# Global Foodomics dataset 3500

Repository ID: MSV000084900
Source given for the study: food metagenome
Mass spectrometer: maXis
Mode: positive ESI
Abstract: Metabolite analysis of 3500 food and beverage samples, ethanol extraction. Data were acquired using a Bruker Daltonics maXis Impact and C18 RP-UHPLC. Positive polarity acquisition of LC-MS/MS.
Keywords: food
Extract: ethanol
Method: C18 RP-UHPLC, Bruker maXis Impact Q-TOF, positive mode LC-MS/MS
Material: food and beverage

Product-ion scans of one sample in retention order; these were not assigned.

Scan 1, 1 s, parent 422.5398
peak_mz,abundance
149.0122,100
131.0028,56
167.0235,45
98.9749,15
112.9918,10
331.9521,9
413.9872,8
58.9626,8

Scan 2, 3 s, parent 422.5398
peak_mz,abundance
131.0009,100
149.0122,93
167.0220,53
98.9754,13
116.9848,10
351.9618,10
100.9919,9
112.9935,9
269.9411,8
393.9644,8
328.9993,7
413.9745,7

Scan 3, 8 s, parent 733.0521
peak_mz,abundance
622.0283,100
644.0112,84
377.0184,44
149.0132,39
167.0229,29
131.0015,18
623.0270,17
386.0124,11
115.0363,9
602.0227,9
376.7517,9

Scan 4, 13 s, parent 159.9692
peak_mz,abundance
133.0344,100
121.0346,78
103.0238,56
151.0446,40
85.0132,38
105.0030,31
131.0188,24
115.0228,24
86.9933,18
123.0134,16
149.0284,13
122.0364,12
84.9603,9
68.9827,8
134.0366,8
113.0093,7
125.0154,7
135.0319,7
107.0004,6
105.0232,6
104.0252,6
97.0152,5
100.0257,5
116.0248,5
117.0059,5
152.0457,4
106.0036,4
98.9899,3
153.0473,3
118.0330,3
128.0210,3
119.0181,3
88.9908,3
154.0330,3
146.9965,3
132.0214,3

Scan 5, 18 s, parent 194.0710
peak_mz,abundance
119.0188,100
157.0347,67
101.0084,65
161.0296,50
133.0342,49
145.0344,48
175.0452,47
137.0292,46
143.0191,42
139.0242,38
131.0192,33
149.0280,19
115.0250,19
121.0170,18
113.0076,18
112.0371,17
158.0370,15
127.0236,15
103.0327,14
173.0291,14
120.0220,14
98.9759,13
187.0440,13
111.0041,13
151.0451,12
102.0106,11
163.0451,11
96.0250,11
102.0239,9
94.0269,9
138.0296,9
169.0354,9
159.0328,9
176.0475,8
99.0431,8
163.0298,8

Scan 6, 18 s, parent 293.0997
peak_mz,abundance
202.0603,100
129.0314,35
156.0370,27
138.0359,21
193.0550,17
171.0416,17
120.0252,15
150.0365,13
239.0442,13
165.0428,11
147.0321,9
141.0312,7
111.0207,6
98.9750,6
134.0226,6
184.0499,6
119.0186,5
162.0370,5
221.0338,5
148.0403,5
157.0415,5
158.9975,4
128.0235,4
257.0538,4
107.0184,4
163.0443,3
161.0137,3
154.0420,3
116.9859,3
223.0673,3
175.0444,3
177.0050,3
203.0624,3
132.0258,3
139.0365,3
146.9959,2

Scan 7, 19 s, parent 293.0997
peak_mz,abundance
202.0602,100
129.0312,33
156.0367,25
138.0364,20
120.0250,18
193.0549,16
171.0413,15
239.0433,12
165.0422,11
150.0370,11
141.0316,10
147.0317,8
98.9766,8
119.0176,8
157.0375,8
223.0672,7
257.0564,7
111.0203,6
175.0466,6
134.0240,6
162.0363,6
107.0182,5
221.0333,5
184.0515,5
149.0281,5
172.0534,4
125.0201,4
211.0718,4
163.0462,4
154.0449,4
139.0337,4
113.0179,4
194.0700,4
143.0015,4
195.0736,3
148.0401,3

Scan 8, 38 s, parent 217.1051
peak_mz,abundance
215.1286,100
173.1083,25
98.0231,11
98.9768,10
167.0245,9
124.0746,8
217.1083,8
128.9915,8
158.0835,8
142.0856,7
149.0127,7
100.9915,6
144.0646,6
198.1058,5
131.0024,5

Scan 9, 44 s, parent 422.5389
peak_mz,abundance
149.0127,100
131.0018,95
167.0233,57
262.0591,35
112.9930,26
206.0324,22
420.1155,22
131.0507,20
321.1065,20

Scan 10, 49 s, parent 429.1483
peak_mz,abundance
226.0684,100
262.0599,24
227.0740,14
206.0337,14
188.0201,8
263.0602,7
154.0441,6
164.9813,4
280.0664,4
228.0763,4
233.0408,3
170.0145,3
163.0381,3

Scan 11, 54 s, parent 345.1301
peak_mz,abundance
185.1147,100
345.1308,39
132.0441,19
302.1259,17
259.1206,15
327.1191,14
284.1136,13
186.1183,7
151.0629,5
303.1270,5
231.0756,4
277.1299,4
285.0941,4
242.0963,3
257.0986,3
134.0596,3
194.0673,3
195.0722,3
230.0909,3
260.1195,3
263.0994,3
153.0048,2
328.1241,2
253.0291,2
203.0828,2
232.1075,2

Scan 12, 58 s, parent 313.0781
peak_mz,abundance
149.0114,100
131.0010,65
167.0233,52
239.0457,24
175.0236,11
193.0401,6
221.0362,6
203.0213,5
240.0434,5
237.0276,4

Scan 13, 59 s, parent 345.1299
peak_mz,abundance
345.1303,100
302.1252,58
327.1208,39
284.1150,39
132.0439,31
259.1211,27
185.1144,24
194.0671,20
231.0764,16
151.0634,14
242.0937,12
257.1030,9
111.0529,8
150.0549,8
303.1263,7
246.9895,7
230.0919,7
134.0572,6
120.0461,6
285.1061,6
128.9846,6
232.1108,6
260.1232,5
202.0964,5
277.1273,4

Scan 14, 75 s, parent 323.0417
peak_mz,abundance
164.9843,100
148.9887,26
261.0414,21
177.0199,19
205.0158,17
116.9627,15
206.9941,14
146.9743,11
134.9734,9
187.0038,9
150.9677,9
159.0095,8
176.9850,8
203.0376,7
162.9870,6
163.0370,6
231.0306,6
172.0326,6
198.0467,5
229.0201,5
145.0827,5
263.0201,4
113.0242,4
233.0482,4
158.9743,4
189.0187,4
145.0505,4
199.0081,3
135.0414,3
165.9838,3
182.9889,3
130.9810,3
98.9787,3
132.9604,3
217.0152,3
174.9754,3

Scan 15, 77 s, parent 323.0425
peak_mz,abundance
164.9843,100
148.9894,32
206.9939,18
261.0426,17
205.0154,17
187.0057,12
177.0221,12
116.9631,11
163.0391,9
134.9752,9
159.0111,8
263.0216,7
162.9881,7
176.9870,6
85.0286,6
203.0361,6
146.9740,6
150.9695,5
131.0015,5
198.0470,5
141.0205,5
233.0498,5
231.0315,4
163.0105,4
172.0311,4
144.9803,4
182.9995,4
165.9879,4
213.0200,4
73.0300,3
227.0177,3
145.0835,3
149.9889,3
132.9596,3
145.0291,3
207.0507,3

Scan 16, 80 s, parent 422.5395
peak_mz,abundance
149.0115,100
131.0021,82
167.0228,43
112.9898,26
393.9707,21
98.9766,18
245.9344,15
349.9688,14
134.9964,14
186.0523,14
351.9672,14
191.0194,13
170.9940,12
359.0638,12

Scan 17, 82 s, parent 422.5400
peak_mz,abundance
149.0126,100
167.0218,60
131.0011,56
134.9959,11

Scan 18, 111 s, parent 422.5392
peak_mz,abundance
149.0121,100
131.0021,84
167.0227,65
249.0736,27
112.9894,20
227.0740,17
127.0395,13
185.0324,12
132.0021,12
393.9697,12
98.9735,10
147.0441,10

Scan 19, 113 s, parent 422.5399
peak_mz,abundance
167.0228,100
131.0018,99
149.0114,80
249.0699,70
98.9745,31
393.9712,24
227.0737,20
100.9908,19
158.9972,19
134.9953,18
223.0527,14

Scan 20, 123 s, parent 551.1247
peak_mz,abundance
163.0394,100
164.0428,14
411.0591,12
429.0722,10
145.0295,9
135.0445,8
273.0284,5
374.0763,5
447.0823,5
231.0184,4
249.0291,4
393.0492,3
430.0739,3
387.0623,3
303.0772,3
359.0718,2
255.0187,2
405.0681,2
189.0075,2
165.0465,2
377.0750,2
341.0577,2
267.0368,2
373.0758,2
361.0396,2
391.0831,2
117.0304,2
327.0749,2
187.0276,2
365.0502,2
274.0319,2
369.0472,1
317.0506,1
375.0297,1
323.0432,1
205.0091,1

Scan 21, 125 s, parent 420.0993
peak_mz,abundance
163.0388,100
273.0288,10
135.0431,10
164.0435,9
131.0012,8
145.0280,6
149.0108,6
167.0219,6
411.0619,5
323.0674,5
255.0217,5
249.0304,4
117.0345,4
405.0681,4
231.0162,3
305.0502,3
203.0235,3
393.0509,3
291.0351,3
189.0081,3
237.0079,3
170.9945,2
369.0497,2
267.0363,2
161.0145,2
363.0610,2
185.0125,2
412.0638,2
186.9914,2
139.0334,1
116.9850,1
387.0526,1
153.0332,1
213.0113,1
317.0610,1
143.0020,1

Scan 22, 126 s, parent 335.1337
peak_mz,abundance
163.0391,100
135.0439,24
149.0128,19
167.0224,14
131.0022,14
145.0290,13
237.0279,11
323.0644,9
164.0422,9
245.0354,5
305.0526,5
117.0316,5
159.1020,5
219.0184,4
249.0312,4
263.0447,4
85.0279,4
113.0249,4
143.0013,3
217.0506,3
89.0392,3
169.0167,2
189.0056,2
155.0693,2
130.0271,2
101.0232,2
153.0301,2
321.0529,2
107.0483,2

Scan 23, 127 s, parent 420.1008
peak_mz,abundance
163.0393,100
164.0430,12
411.0598,9
273.0286,9
145.0298,8
135.0448,8
231.0170,6
149.0122,4
213.0074,4
249.0266,4
131.0013,4
267.0407,4
255.0174,4
387.0595,4
167.0213,4
117.0335,3
203.0243,3
143.0028,3
323.0624,3
161.0122,3
359.0698,3
170.9975,2
291.0401,2
89.0397,2
153.0302,2
393.0545,2
369.0489,2
237.0270,2
317.0545,2
187.0280,2
207.0203,2
405.0716,2
185.0109,2
341.0534,2
351.0352,2
305.0428,1

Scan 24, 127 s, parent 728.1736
peak_mz,abundance
377.0835,100
163.0388,97
375.1253,16
378.0884,15
374.0758,13
355.1031,12
164.0416,9
585.1136,8
429.0712,5
411.0626,4
622.0297,4
551.1236,4
215.0530,3
376.1279,3
359.0758,3
551.6259,3
405.0700,2
567.0992,2
591.0974,2
586.1224,2
393.0501,1
568.1069,1
356.1078,1
185.0211,1
197.0428,1
379.0876,1
383.0826,1
603.1383,1

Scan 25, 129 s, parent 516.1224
peak_mz,abundance
163.0395,100
429.0727,23
273.0292,12
164.0398,11
411.0580,10
231.0165,7
145.0299,7
127.0379,6
393.0583,6
430.0721,5
160.1355,5
323.0501,4
213.0095,4
249.0291,4
135.0446,4
367.0610,4
343.0365,3
412.0676,3
255.0143,3
161.0119,3
203.0488,3
351.0357,3
307.0449,3

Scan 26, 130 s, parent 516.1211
peak_mz,abundance
163.0397,100
429.0705,16
164.0422,13
411.0565,12
273.0306,8
405.0706,6
215.0253,5
412.0603,5
255.0185,5
117.0326,5
135.0465,5
145.0289,5
249.0269,5
430.0743,4
295.0633,4
231.0169,4
267.0394,3
393.0611,3
365.0566,3
97.0273,3
85.0291,3
237.0084,3
185.0102,3
127.0385,3

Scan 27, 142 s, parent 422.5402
peak_mz,abundance
131.0011,100
149.0129,95
167.0235,65
133.0642,20
147.0442,17
145.0512,12
269.0117,11
120.9807,10

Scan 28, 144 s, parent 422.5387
peak_mz,abundance
131.0012,100
149.0121,86
167.0229,51
165.0871,14
98.9758,11
331.9485,11
415.9695,11
105.0688,10
183.1008,10
179.1070,9
295.0301,8

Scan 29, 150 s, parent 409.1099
peak_mz,abundance
222.0752,100
204.0444,71
224.0931,51
124.0873,40
240.0869,30
208.0971,29
196.0961,29
288.0529,27
105.0572,25
351.1092,17
106.0666,16
206.0796,15
186.0318,13
122.0601,12
118.0661,12
225.0983,10
226.1078,9
373.1411,9
137.0475,9
197.1031,8
223.0801,7
150.0550,7
391.1508,6
205.0399,6
119.0502,6
164.0740,6
238.0716,6
130.0669,5
256.0870,5
147.0436,4

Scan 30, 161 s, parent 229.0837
peak_mz,abundance
147.0436,100
119.0484,60
143.0016,58
161.0116,57
124.9908,36
91.0548,28
179.0217,24
185.0113,17
148.0465,14
162.0174,8
207.0152,8
98.9765,7
158.9954,5
183.0921,5
134.9951,5
125.0189,5
203.0200,5
201.0032,5
92.0583,4
144.0048,4

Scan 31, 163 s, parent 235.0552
peak_mz,abundance
147.0444,100
119.0486,54
91.0543,32
149.0111,28
131.0011,20
167.0222,19
161.0128,17
143.0026,11
98.9748,10
179.0225,9
124.9910,9
164.9853,7
207.0193,7
189.0068,6
148.0477,5
116.9868,5
112.9911,5
120.0499,3
134.9740,3
144.0804,3
165.0515,3
132.0046,3
105.0445,3

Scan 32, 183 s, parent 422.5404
peak_mz,abundance
149.0111,100
131.0023,79
167.0208,50
284.6851,24
163.0393,19

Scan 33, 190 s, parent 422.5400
peak_mz,abundance
149.0126,100
167.0234,73
131.0018,60
98.9771,16
333.9498,14
137.0970,13
393.9656,12
145.0492,12

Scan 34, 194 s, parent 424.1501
peak_mz,abundance
165.0908,100
161.0965,91
131.0023,62
149.0124,60
207.1030,48
203.0537,45
137.0955,44
109.1004,26
179.1103,25
147.0784,25
167.0214,19
162.0986,18
249.1051,18
138.0985,16
273.1031,15
133.1012,14
98.9748,13
119.0054,13
292.9321,13
139.1089,13

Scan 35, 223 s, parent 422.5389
peak_mz,abundance
149.0113,100
131.0019,100
167.0243,56
98.9763,19
112.9961,12

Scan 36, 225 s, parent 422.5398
peak_mz,abundance
149.0120,100
167.0231,75
131.0015,70
98.9763,17
307.9956,13
289.9444,13
275.0728,11
231.0852,10
119.0022,9
116.9849,9
413.9787,9

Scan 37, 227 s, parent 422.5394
peak_mz,abundance
149.0128,100
131.0019,69
167.0216,41
98.9769,18
112.9913,15
331.9578,9
134.9964,9
119.0005,9
116.9852,8
100.9908,7
287.9505,7

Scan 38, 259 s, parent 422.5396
peak_mz,abundance
149.0126,100
131.0018,94
167.0231,56
393.9737,19
98.9761,17
287.9506,16
415.9716,15
112.9930,15
119.0011,12
331.9544,12
100.9901,11
413.9797,9
204.9738,7

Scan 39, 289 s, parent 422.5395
peak_mz,abundance
149.0123,100
131.0014,84
167.0233,51
98.9758,16
112.9924,11
331.9494,10
297.9878,8
353.9572,8
58.9636,8
393.9657,8
151.0143,7
415.9751,7
373.9645,6
270.9795,6
307.9916,6
351.9544,6
223.0451,6
413.9766,6
328.9964,6
207.9942,5
289.9449,5

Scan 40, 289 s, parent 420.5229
peak_mz,abundance
149.0116,100
131.0020,73
167.0218,48
112.9906,21
191.0238,12
98.9757,11
413.9727,10
393.9773,9
353.9532,8
247.9337,7
256.9940,7
309.9483,7
311.9464,7
